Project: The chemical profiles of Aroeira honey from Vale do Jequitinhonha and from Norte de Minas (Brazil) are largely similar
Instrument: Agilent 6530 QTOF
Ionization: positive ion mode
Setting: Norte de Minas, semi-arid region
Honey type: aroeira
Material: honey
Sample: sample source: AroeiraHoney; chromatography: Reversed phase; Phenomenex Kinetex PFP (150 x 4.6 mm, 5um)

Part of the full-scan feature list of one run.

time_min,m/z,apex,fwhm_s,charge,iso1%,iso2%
2.55,828.301,1.4e3,4,-,-,-
2.56,1013.316,3.9e3,6,-,-,-
2.56,996.307,3.5e3,6,1,48,-
2.56,815.244,2.4e3,5,-,-,-
2.56,648.236,1.8e3,5,-,-,-
2.56,230.102,1.6e3,9,-,-,-
2.56,977.298,1.2e3,4,-,-,-
2.56,470.186,4.1e3,4,-,-,-
2.56,362.156,3.8e3,6,-,-,-
2.56,274.075,3.6e3,4,-,-,-
2.56,709.200,3.5e3,10,-,-,-
2.56,444.171,3.3e3,6,-,-,-
2.56,242.102,3.2e3,4,-,-,-
2.56,166.056,2.9e3,4,-,-,-
2.56,304.103,2.6e3,4,-,-,-
2.56,218.140,1.8e3,4,-,-,-
2.56,167.033,1.7e3,5,-,-,-
2.56,694.190,1.6e3,10,-,-,-
2.56,410.162,1.5e3,5,-,-,-
2.56,429.180,1.3e3,3,-,-,-
2.56,538.213,1.2e3,3,-,-,-
2.57,198.113,5.3e3,3,-,-,-
2.57,286.093,3.5e3,6,-,-,-
2.57,210.077,3.3e3,4,-,-,-
2.57,622.168,2.9e3,12,2,88,-
2.57,422.165,2.6e3,6,-,-,-
2.57,228.088,2.6e3,3,-,-,-
2.57,203.099,2.4e3,5,-,-,-
2.57,382.166,2.2e3,7,-,-,-
2.57,326.117,1.9e3,10,-,-,-
2.57,1019.816,1.9e3,5,2,92,-
2.57,288.143,1.8e3,5,-,-,-
2.57,244.117,1.5e3,3,-,-,-
2.57,166.087,1.5e3,3,-,-,-
2.57,937.273,1.5e3,3,-,-,-
2.57,480.185,1.4e3,4,-,-,-
2.57,677.200,1.3e3,5,-,-,-
2.57,395.096,1.2e3,3,-,-,-
2.58,420.163,5.0e3,4,-,-,-
2.58,703.197,4.6e3,8,2,51,-
2.58,938.285,3.5e3,6,2,89,-
2.58,613.168,2.8e3,3,-,-,-
2.58,264.078,2.4e3,5,-,-,-
2.58,184.074,2.2e3,3,-,-,-
2.58,272.114,2.2e3,5,-,-,-
2.58,279.158,2.0e3,4,-,-,-
2.58,687.719,1.8e3,8,-,-,-
2.58,1010.306,1.7e3,5,2,79,-
2.58,871.251,1.7e3,9,-,-,-
2.58,306.156,1.6e3,3,-,-,-
2.58,441.183,1.6e3,6,-,-,-
2.58,1175.368,1.6e3,5,-,-,-
2.58,856.242,1.4e3,5,2,82,-
2.58,702.281,1.3e3,3,-,-,-
2.58,849.774,1.2e3,6,-,-,-
2.59,606.189,3.6e3,7,2,55,-
2.59,767.227,3.0e3,6,2,57,-
2.59,865.249,2.7e3,9,2,69,-
2.59,929.277,2.0e3,5,2,62,-
2.59,596.178,2.0e3,3,-,-,-
2.59,1100.339,1.9e3,4,2,83,-
2.59,1036.304,1.9e3,4,2,68,-
2.59,417.160,1.9e3,4,-,-,-
2.59,946.276,1.8e3,7,2,100,-
2.59,523.214,1.7e3,6,-,-,-
2.59,1027.296,1.5e3,5,-,-,-
2.59,356.147,1.4e3,4,-,-,-
2.59,1091.327,1.4e3,4,2,89,-
2.59,867.239,1.4e3,9,-,-,-
2.59,1181.357,1.4e3,5,2,97,-
2.59,1172.356,1.2e3,5,2,100,-
2.60,768.241,3.6e3,9,2,87,-
2.60,686.202,3.5e3,5,2,68,-
2.60,848.251,2.6e3,5,2,76,-
2.60,355.109,2.4e3,8,-,-,-
2.60,1109.343,2.4e3,8,2,96,-
2.60,1019.313,2.4e3,5,1,73,-
2.60,775.215,1.6e3,5,-,-,-
2.60,1014.319,1.5e3,6,-,-,-
2.60,558.090,1.4e3,10,-,-,-
2.61,784.221,4.5e3,7,2,73,-
2.61,691.204,3.7e3,15,-,-,-
2.61,1020.828,1.6e3,4,2,103,-
2.61,469.066,1.5e3,3,-,-,-
2.61,244.942,1.3e3,4,-,-,-
2.61,532.137,4.2e3,11,2,47,-
2.61,132.101,3.5e3,3,-,-,-
2.61,516.663,2.4e3,9,2,71,-
2.61,102.056,1.7e3,3,-,-,-
2.62,614.682,4.6e3,11,-,-,-
2.62,1063.264,2.6e3,3,-,-,-
2.62,495.254,2.3e3,3,-,-,-
2.62,1047.289,1.3e3,3,-,-,-
2.63,491.222,4.2e3,3,-,-,-
2.63,644.238,3.5e3,4,-,-,-
2.63,602.228,3.3e3,4,-,-,-
2.63,901.211,1.9e3,7,1,49,-
2.63,477.244,1.8e3,4,-,-,-
2.63,548.151,1.7e3,13,-,-,-
2.63,723.186,1.3e3,4,-,-,-
